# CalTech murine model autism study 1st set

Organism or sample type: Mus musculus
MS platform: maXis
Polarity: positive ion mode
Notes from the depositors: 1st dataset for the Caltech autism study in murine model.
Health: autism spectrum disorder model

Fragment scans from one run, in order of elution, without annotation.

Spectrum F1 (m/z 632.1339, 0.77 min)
intense (> 50 %) at m/z 613.158.
moderate (10–50 %) at m/z 231.039	362.031	506.101	355.071	614.167	346.035	199.076	300.036	344.024	323.021	270.016	484.116.
faint (≤ 10 %) at m/z 296.084.

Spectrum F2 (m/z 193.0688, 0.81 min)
intense (> 50 %) at m/z 170.066	136.062.
moderate (10–50 %) at m/z 193.067	132.959	174.969	128.984.
faint (≤ 10 %) at m/z 170.032	142.945	98.974	126.982	165.013	169.926	134.943	135.047.

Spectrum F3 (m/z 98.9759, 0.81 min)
intense (> 50 %) at m/z 98.976.

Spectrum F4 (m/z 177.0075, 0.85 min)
intense (> 50 %) at m/z 98.976.
moderate (10–50 %) at m/z 177.007	160.077	158.995	116.981.
faint (≤ 10 %) at m/z 118.094	116.947	153.005	134.082	158.972	145.001	142.069	81.034	118.990.

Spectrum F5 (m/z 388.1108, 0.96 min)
intense (> 50 %) at m/z 379.106.
moderate (10–50 %) at m/z 370.103	130.051	371.102	380.109	136.061	346.088	231.045.
faint (≤ 10 %) at m/z 84.045	134.027	127.038	386.131	208.062	177.036.

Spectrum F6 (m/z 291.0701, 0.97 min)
intense (> 50 %) at m/z 159.028	291.074.
moderate (10–50 %) at m/z 189.002	160.035	289.097	130.052.
faint (≤ 10 %) at m/z 240.054	190.986	207.025	226.162	197.049	231.055	183.092	247.054.

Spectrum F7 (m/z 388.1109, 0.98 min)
intense (> 50 %) at m/z 379.105.
moderate (10–50 %) at m/z 370.101	130.051	380.105	346.095	307.081	388.111	177.035	231.049.
faint (≤ 10 %) at m/z 84.046	371.099	134.027	243.041	386.138.

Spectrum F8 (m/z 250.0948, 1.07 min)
intense (> 50 %) at m/z 250.092	136.062	207.020.
moderate (10–50 %) at m/z 98.976	131.006	137.069.
faint (≤ 10 %) at m/z 128.990	143.008	120.978	135.000	203.025	100.991	166.089	191.022.

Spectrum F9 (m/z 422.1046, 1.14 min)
intense (> 50 %) at m/z 137.045	290.062	356.083	224.039	311.031	329.046.
moderate (10–50 %) at m/z 193.005	422.108	308.089	420.103	174.993	165.031	291.088	319.225.

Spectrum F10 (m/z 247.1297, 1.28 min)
intense (> 50 %) at m/z 136.061.
moderate (10–50 %) at m/z 158.974	130.051	98.974	118.086	204.987	119.032	189.004	207.019	230.100	195.019	116.985.
faint (≤ 10 %) at m/z 84.048	98.935.

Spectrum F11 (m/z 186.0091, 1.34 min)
intense (> 50 %) at m/z 98.976.
moderate (10–50 %) at m/z 116.985	144.986	162.993	84.962	139.996	158.013	163.016.
faint (≤ 10 %) at m/z 144.965	97.970	139.052	176.015	145.010	98.917.

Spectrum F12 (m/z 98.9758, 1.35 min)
intense (> 50 %) at m/z 98.975.
faint (≤ 10 %) at m/z 90.795.

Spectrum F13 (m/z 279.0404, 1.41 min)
intense (> 50 %) at m/z 177.008.
moderate (10–50 %) at m/z 98.973	237.031	158.998	195.012	194.887	259.936	158.961	192.977	245.069	235.056	237.992	277.147	232.031.

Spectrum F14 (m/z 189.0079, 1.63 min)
intense (> 50 %) at m/z 98.975.
moderate (10–50 %) at m/z 189.007	143.004	161.013	162.990	165.013	163.020	128.984	181.031.
faint (≤ 10 %) at m/z 159.973	98.951	100.991	182.999	146.997.

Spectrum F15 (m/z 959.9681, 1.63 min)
intense (> 50 %) at m/z 959.962.
moderate (10–50 %) at m/z 446.509	462.530	704.848	175.020	827.723	885.632	923.106	958.034	487.138	684.037	881.308	958.136	494.400.

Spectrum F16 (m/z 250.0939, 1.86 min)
intense (> 50 %) at m/z 250.093	136.063.
moderate (10–50 %) at m/z 189.007.
faint (≤ 10 %) at m/z 137.064	207.016	143.003	98.976	225.036	119.036	191.017	148.067	87.048	208.020	149.059.

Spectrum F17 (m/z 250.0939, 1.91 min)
intense (> 50 %) at m/z 136.062	250.094.
moderate (10–50 %) at m/z 207.017.
faint (≤ 10 %) at m/z 137.063	98.976	119.037	189.006	225.034	128.985	116.984	146.995	203.062	165.014	177.006.

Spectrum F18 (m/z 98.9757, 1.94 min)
intense (> 50 %) at m/z 98.975.
faint (≤ 10 %) at m/z 96.580.

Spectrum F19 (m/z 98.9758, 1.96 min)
intense (> 50 %) at m/z 98.975.
faint (≤ 10 %) at m/z 99.170.

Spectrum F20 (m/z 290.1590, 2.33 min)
intense (> 50 %) at m/z 290.158.
moderate (10–50 %) at m/z 116.988	207.019	156.992	161.014	262.999	195.011	98.984	131.001	232.091	261.061.
faint (≤ 10 %) at m/z 219.067	175.122	188.033.

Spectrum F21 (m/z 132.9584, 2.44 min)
intense (> 50 %) at m/z 132.957.
moderate (10–50 %) at m/z 86.096	116.070	116.930	87.101.

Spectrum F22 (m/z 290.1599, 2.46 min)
intense (> 50 %) at m/z 290.158.
moderate (10–50 %) at m/z 189.009	213.085	85.027	272.960	168.986.
faint (≤ 10 %) at m/z 159.025	132.080	203.023	230.033	230.939	264.907	271.072	164.101.

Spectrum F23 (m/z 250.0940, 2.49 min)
intense (> 50 %) at m/z 136.062	250.095.
moderate (10–50 %) at m/z 207.017	98.977	189.004	137.049	128.986	143.002	221.036	176.979	225.040	231.125	105.035	190.005.

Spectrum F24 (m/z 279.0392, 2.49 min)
intense (> 50 %) at m/z 98.974	195.020	158.997	219.020	177.010.
moderate (10–50 %) at m/z 189.002	219.064	170.996	237.033	130.052	192.042	263.237	195.969	118.999.

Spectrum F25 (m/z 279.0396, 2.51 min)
intense (> 50 %) at m/z 158.997	177.008.
moderate (10–50 %) at m/z 98.975	237.027	195.013	209.013	151.976	249.034	234.927	179.003	185.080	236.989	221.115	235.997.

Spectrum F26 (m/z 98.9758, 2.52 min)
intense (> 50 %) at m/z 98.977.
faint (≤ 10 %) at m/z 97.973	97.991.

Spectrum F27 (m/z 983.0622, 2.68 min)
intense (> 50 %) at m/z 922.007.
moderate (10–50 %) at m/z 923.012	436.938	397.022	410.023	920.828	770.424	480.035.
faint (≤ 10 %) at m/z 447.202	711.882	554.496	770.036	921.030	925.036.

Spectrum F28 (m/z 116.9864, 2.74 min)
intense (> 50 %) at m/z 98.976	116.987.

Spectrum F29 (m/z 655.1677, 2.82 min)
intense (> 50 %) at m/z 655.171.
moderate (10–50 %) at m/z 355.072	130.053	231.042	199.076	265.038	211.018	459.105	235.032.
faint (≤ 10 %) at m/z 177.024	364.073	255.999	346.035	85.027.

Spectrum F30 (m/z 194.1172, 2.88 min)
intense (> 50 %) at m/z 194.120	135.045.
moderate (10–50 %) at m/z 153.981	109.992	171.990	175.012	175.098.
faint (≤ 10 %) at m/z 120.977	136.044	191.004	147.933	132.956	150.966	170.043.

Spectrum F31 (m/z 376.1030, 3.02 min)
intense (> 50 %) at m/z 136.063	376.107.
moderate (10–50 %) at m/z 137.060	161.068.
faint (≤ 10 %) at m/z 119.039	337.149	357.219	262.104	230.119	238.891	374.219	224.892	197.130	150.092.

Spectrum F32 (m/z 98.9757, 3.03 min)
intense (> 50 %) at m/z 98.976.
moderate (10–50 %) at m/z 87.003.
faint (≤ 10 %) at m/z 77.999.

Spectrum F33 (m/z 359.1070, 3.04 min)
intense (> 50 %) at m/z 261.126.
moderate (10–50 %) at m/z 359.105	159.058	142.084	262.130	147.077	278.919	357.207	88.024	164.075	186.870	216.997	247.140	317.285.

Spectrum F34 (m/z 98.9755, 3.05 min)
intense (> 50 %) at m/z 98.975.
faint (≤ 10 %) at m/z 87.004	78.000	96.021.

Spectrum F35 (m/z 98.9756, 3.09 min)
intense (> 50 %) at m/z 98.974.
moderate (10–50 %) at m/z 87.525.
faint (≤ 10 %) at m/z 87.005.

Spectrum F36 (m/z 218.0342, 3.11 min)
intense (> 50 %) at m/z 98.976.
moderate (10–50 %) at m/z 158.998	178.012	197.041	140.000	141.991	177.014	199.055	213.002	92.991	154.092	157.988	214.066	195.019.

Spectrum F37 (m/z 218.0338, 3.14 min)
intense (> 50 %) at m/z 177.008	158.999.
moderate (10–50 %) at m/z 98.976	195.017	151.967	156.980	139.004	132.013.
faint (≤ 10 %) at m/z 196.128	114.056	191.020	158.952	86.062	155.963.

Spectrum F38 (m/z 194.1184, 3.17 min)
intense (> 50 %) at m/z 194.119.
moderate (10–50 %) at m/z 135.044.
faint (≤ 10 %) at m/z 153.979	136.064	130.954	167.028	133.010	136.049	132.933	167.114	175.015	151.974	132.960	158.996.

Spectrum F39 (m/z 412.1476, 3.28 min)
intense (> 50 %) at m/z 136.063	412.147.
moderate (10–50 %) at m/z 179.043	341.081.
faint (≤ 10 %) at m/z 357.199	335.115	77.083	169.062	278.026	360.026	116.069	284.122	256.056	137.052.

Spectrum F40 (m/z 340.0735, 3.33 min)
intense (> 50 %) at m/z 340.075.
moderate (10–50 %) at m/z 162.057	332.063	213.111	154.060	285.112	296.956	247.065	216.100	337.694	84.045	316.164	133.005	163.062.

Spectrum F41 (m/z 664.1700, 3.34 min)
intense (> 50 %) at m/z 664.176.
moderate (10–50 %) at m/z 566.199	437.160	567.188	568.193	177.036	231.046	438.142	293.100	439.147	361.108.
faint (≤ 10 %) at m/z 155.045	474.483	131.044.

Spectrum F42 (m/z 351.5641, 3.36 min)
intense (> 50 %) at m/z 343.065	84.043	314.050	239.072	221.094	213.005	323.047	130.048	204.022.
moderate (10–50 %) at m/z 237.001	343.202	271.053	288.074	181.057.

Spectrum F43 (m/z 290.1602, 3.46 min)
intense (> 50 %) at m/z 290.164.
moderate (10–50 %) at m/z 204.008	188.074	162.982	120.085	158.095	250.102	269.035	160.065	215.139	235.113	256.818	84.080	130.051.

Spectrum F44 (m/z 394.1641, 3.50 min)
intense (> 50 %) at m/z 248.093	394.166	265.125.
moderate (10–50 %) at m/z 162.021	319.134	230.087	145.065	251.213	392.157	248.127	391.741	130.048	391.694	374.867.

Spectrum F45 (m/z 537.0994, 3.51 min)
intense (> 50 %) at m/z 136.061	537.104.
moderate (10–50 %) at m/z 428.038	508.004	437.150	177.035	464.120	509.006	387.244	440.240	487.718.
faint (≤ 10 %) at m/z 308.093	137.064	330.079.

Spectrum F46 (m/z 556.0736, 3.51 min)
intense (> 50 %) at m/z 556.072	136.062.
moderate (10–50 %) at m/z 129.104	137.063	349.060	428.042	411.008	364.895	502.106	83.075	525.213	282.059	440.247	181.118.

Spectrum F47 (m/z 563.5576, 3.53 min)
intense (> 50 %) at m/z 136.061	563.554	428.038.
moderate (10–50 %) at m/z 314.037	394.000	97.030	508.001	217.120	472.544	137.062	410.031	457.975	231.041	555.061.

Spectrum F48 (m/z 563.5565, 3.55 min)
intense (> 50 %) at m/z 136.063	563.557.
moderate (10–50 %) at m/z 463.941	428.030	177.036	426.992	157.042	189.074	429.046	227.040	388.173	313.042	542.173	136.110.

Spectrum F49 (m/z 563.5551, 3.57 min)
intense (> 50 %) at m/z 563.562	136.062	428.040	508.004.
moderate (10–50 %) at m/z 159.057	314.040	247.090	195.110	395.012	410.023	463.944	396.087	184.095	411.068.

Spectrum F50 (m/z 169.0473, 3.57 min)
intense (> 50 %) at m/z 169.050.
moderate (10–50 %) at m/z 129.035.
faint (≤ 10 %) at m/z 165.015	136.035	166.015	109.094	123.101	148.018	102.965.

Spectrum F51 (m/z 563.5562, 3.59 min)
intense (> 50 %) at m/z 563.557	136.063	428.036.
moderate (10–50 %) at m/z 508.000	314.042	463.948	312.056	410.027	130.051	306.065	429.039	561.933	352.948	393.999.

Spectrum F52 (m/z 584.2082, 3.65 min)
intense (> 50 %) at m/z 325.101	584.212.
moderate (10–50 %) at m/z 582.638	326.102	582.308	231.043	136.061	177.035	437.146	421.132	254.060	582.477	147.060	541.104.

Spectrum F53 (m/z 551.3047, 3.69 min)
intense (> 50 %) at m/z 551.307.
moderate (10–50 %) at m/z 129.103	526.995	198.113	136.061	500.256	146.063	142.997	201.085	299.211	270.109	195.089	227.130	504.874.

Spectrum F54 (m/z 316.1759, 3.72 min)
intense (> 50 %) at m/z 316.177.
moderate (10–50 %) at m/z 127.077	136.063	271.162	194.954	155.073	146.980	307.147	309.019	86.097	169.102	199.072	292.187	100.038.

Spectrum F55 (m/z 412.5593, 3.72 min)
intense (> 50 %) at m/z 136.062.
moderate (10–50 %) at m/z 86.097	130.051	281.096	129.101	162.037.
faint (≤ 10 %) at m/z 282.112	119.032	320.779	161.056	136.933	116.069	140.118	285.187.

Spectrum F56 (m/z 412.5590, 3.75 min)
intense (> 50 %) at m/z 136.062.
moderate (10–50 %) at m/z 348.070	397.026.
faint (≤ 10 %) at m/z 359.069	411.047	410.247	137.070	136.932	191.048	349.071	129.107	175.123	360.205	317.054.

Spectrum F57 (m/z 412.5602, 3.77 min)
intense (> 50 %) at m/z 136.062.
moderate (10–50 %) at m/z 348.069	397.025.
faint (≤ 10 %) at m/z 136.930	281.034	335.073	410.248	410.149	299.049	349.069	110.071	252.976	84.082	172.954.

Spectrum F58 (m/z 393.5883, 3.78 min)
intense (> 50 %) at m/z 136.062	348.070.
moderate (10–50 %) at m/z 243.089	137.065.
faint (≤ 10 %) at m/z 349.067	172.088	341.125	334.094	232.084	359.137	198.067	198.102	184.090	330.065.

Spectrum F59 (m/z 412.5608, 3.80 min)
intense (> 50 %) at m/z 136.063.
moderate (10–50 %) at m/z 379.013	410.909	130.051	129.104	317.057	137.067	119.035	348.080	260.105	83.086	397.026	403.021.
faint (≤ 10 %) at m/z 136.933.

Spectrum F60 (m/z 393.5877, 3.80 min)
intense (> 50 %) at m/z 136.063.
moderate (10–50 %) at m/z 348.071.
faint (≤ 10 %) at m/z 341.126	243.084	244.089	359.132	269.151	377.150	90.053	137.064	197.127	86.097	173.072	342.124.

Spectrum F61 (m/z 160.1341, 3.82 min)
intense (> 50 %) at m/z 86.096	160.133	98.975.
moderate (10–50 %) at m/z 116.983	141.086.
faint (≤ 10 %) at m/z 141.954	125.021	87.086	142.020	123.020	99.980	128.987	117.955	140.000.

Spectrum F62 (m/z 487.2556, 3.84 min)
intense (> 50 %) at m/z 487.256.
moderate (10–50 %) at m/z 275.208.
faint (≤ 10 %) at m/z 102.055	136.065	129.102	240.134	157.014	144.014	84.046	477.246	484.264	406.219	215.143	386.246.

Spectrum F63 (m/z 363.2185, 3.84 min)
intense (> 50 %) at m/z 363.218.
moderate (10–50 %) at m/z 102.057	361.200	86.061	120.084	86.098	201.124	240.164	141.101	306.165	319.149	114.054	223.204	129.102.

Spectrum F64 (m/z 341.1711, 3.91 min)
intense (> 50 %) at m/z 341.169.
moderate (10–50 %) at m/z 282.090	136.080	154.087	180.066	324.781	331.123	327.192	262.047.
faint (≤ 10 %) at m/z 117.058	252.014	332.139	335.238	116.072.

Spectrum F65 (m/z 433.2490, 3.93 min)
intense (> 50 %) at m/z 433.248.
moderate (10–50 %) at m/z 86.097	260.196	130.084	147.113	431.181	242.186	341.177	173.093	424.871.
faint (≤ 10 %) at m/z 396.136	431.251	185.090	136.061.

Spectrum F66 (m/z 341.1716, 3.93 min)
intense (> 50 %) at m/z 341.169.
moderate (10–50 %) at m/z 282.095	180.067	136.077	264.087	262.132	281.084	86.032	219.089	159.057.
faint (≤ 10 %) at m/z 174.055	236.037	123.079	124.072.

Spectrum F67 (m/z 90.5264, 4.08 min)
intense (> 50 %) at m/z 87.004.
moderate (10–50 %) at m/z 78.001	77.014	82.998.

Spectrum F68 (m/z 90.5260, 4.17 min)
intense (> 50 %) at m/z 87.005.
moderate (10–50 %) at m/z 77.999	77.988.
faint (≤ 10 %) at m/z 88.023	82.997.

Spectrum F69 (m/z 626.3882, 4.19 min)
intense (> 50 %) at m/z 626.386.
moderate (10–50 %) at m/z 186.124	129.102	197.129	299.172	624.367.
faint (≤ 10 %) at m/z 328.236	623.344	623.422	599.872	624.825	396.225	217.118	281.159.

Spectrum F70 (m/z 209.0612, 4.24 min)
intense (> 50 %) at m/z 209.061	120.082.
moderate (10–50 %) at m/z 166.086	162.094.
faint (≤ 10 %) at m/z 167.970	184.987	76.051	178.045	121.082	149.011	197.031	167.086.

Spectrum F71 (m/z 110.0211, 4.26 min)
intense (> 50 %) at m/z 87.005	99.015.
moderate (10–50 %) at m/z 97.007	82.995	96.008	77.998	98.995	99.949.

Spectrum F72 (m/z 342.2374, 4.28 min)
intense (> 50 %) at m/z 342.241.
moderate (10–50 %) at m/z 229.156	169.136	230.170	176.079.
faint (≤ 10 %) at m/z 335.161	340.071	84.079	267.120	173.017	114.050	180.111	191.020	137.101.

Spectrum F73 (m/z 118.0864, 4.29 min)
intense (> 50 %) at m/z 118.086.
moderate (10–50 %) at m/z 117.069	118.116.

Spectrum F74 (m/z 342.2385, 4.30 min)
intense (> 50 %) at m/z 342.239	229.157.
moderate (10–50 %) at m/z 176.091	230.158	273.877	130.048	84.044	141.122	202.087	211.146	174.978.
faint (≤ 10 %) at m/z 173.053	259.010	179.086.

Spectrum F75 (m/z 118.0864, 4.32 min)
intense (> 50 %) at m/z 118.086.
moderate (10–50 %) at m/z 109.509.

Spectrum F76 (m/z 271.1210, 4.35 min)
intense (> 50 %) at m/z 234.151.
moderate (10–50 %) at m/z 179.050	176.109	162.023	192.141	188.108	216.140	235.145	76.021.
faint (≤ 10 %) at m/z 173.083	237.060	170.024	204.110	190.127.

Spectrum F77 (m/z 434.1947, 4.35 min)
intense (> 50 %) at m/z 434.195.
moderate (10–50 %) at m/z 305.152	285.126	348.069	129.104	84.079	253.119	109.105	432.152	353.094	251.120	416.141	429.939	432.216.

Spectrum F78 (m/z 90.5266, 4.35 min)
intense (> 50 %) at m/z 87.004.
moderate (10–50 %) at m/z 88.024	78.000.
faint (≤ 10 %) at m/z 82.999	81.961.

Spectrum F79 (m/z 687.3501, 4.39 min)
intense (> 50 %) at m/z 687.352.
moderate (10–50 %) at m/z 255.145.
faint (≤ 10 %) at m/z 197.130	146.062	303.103	136.074	684.371	272.172	685.020	249.104	372.134	217.085	126.059	129.101.

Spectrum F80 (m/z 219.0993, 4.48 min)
intense (> 50 %) at m/z 98.977	166.055	174.065	135.000	176.936	195.077	153.010.
moderate (10–50 %) at m/z 113.961	128.020	146.974	177.008	119.069	158.157	167.038.

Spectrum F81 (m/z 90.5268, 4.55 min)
intense (> 50 %) at m/z 87.005	77.999.
moderate (10–50 %) at m/z 88.024	88.005	86.983	79.016.

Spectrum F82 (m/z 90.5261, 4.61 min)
intense (> 50 %) at m/z 87.005	78.000.
moderate (10–50 %) at m/z 88.026.
faint (≤ 10 %) at m/z 79.017	82.997.

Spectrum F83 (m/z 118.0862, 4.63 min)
intense (> 50 %) at m/z 118.087.
faint (≤ 10 %) at m/z 90.979	90.903.

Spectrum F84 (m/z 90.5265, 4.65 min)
intense (> 50 %) at m/z 87.007.
moderate (10–50 %) at m/z 77.997	82.021	88.026.
faint (≤ 10 %) at m/z 83.998	83.988.

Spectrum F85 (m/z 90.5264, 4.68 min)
intense (> 50 %) at m/z 87.004.
moderate (10–50 %) at m/z 78.001.

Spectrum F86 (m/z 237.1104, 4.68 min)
intense (> 50 %) at m/z 193.120.
moderate (10–50 %) at m/z 167.032	116.988	180.990	129.040	176.003	153.020	158.997	173.036	130.088	171.028	102.944	101.002	194.997.

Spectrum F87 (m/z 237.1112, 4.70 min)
intense (> 50 %) at m/z 193.122.
moderate (10–50 %) at m/z 237.110	173.986	210.027	147.025	159.003.
faint (≤ 10 %) at m/z 161.089	194.122	133.102	164.022	88.017	98.975	155.977	111.980.

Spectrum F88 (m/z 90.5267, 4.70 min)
intense (> 50 %) at m/z 87.005.
moderate (10–50 %) at m/z 78.000	82.014	79.017	81.959.

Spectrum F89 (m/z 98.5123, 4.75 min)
intense (> 50 %) at m/z 96.010.
moderate (10–50 %) at m/z 95.013	78.002.

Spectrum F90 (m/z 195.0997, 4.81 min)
intense (> 50 %) at m/z 195.098.
moderate (10–50 %) at m/z 162.048	152.939	155.039.
faint (≤ 10 %) at m/z 164.065	176.058	177.154	120.082	184.017	155.999	155.946	149.967	93.069	135.044.

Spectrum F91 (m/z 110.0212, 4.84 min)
intense (> 50 %) at m/z 87.005	82.996.
moderate (10–50 %) at m/z 96.008	100.012	86.007	99.012	99.952.
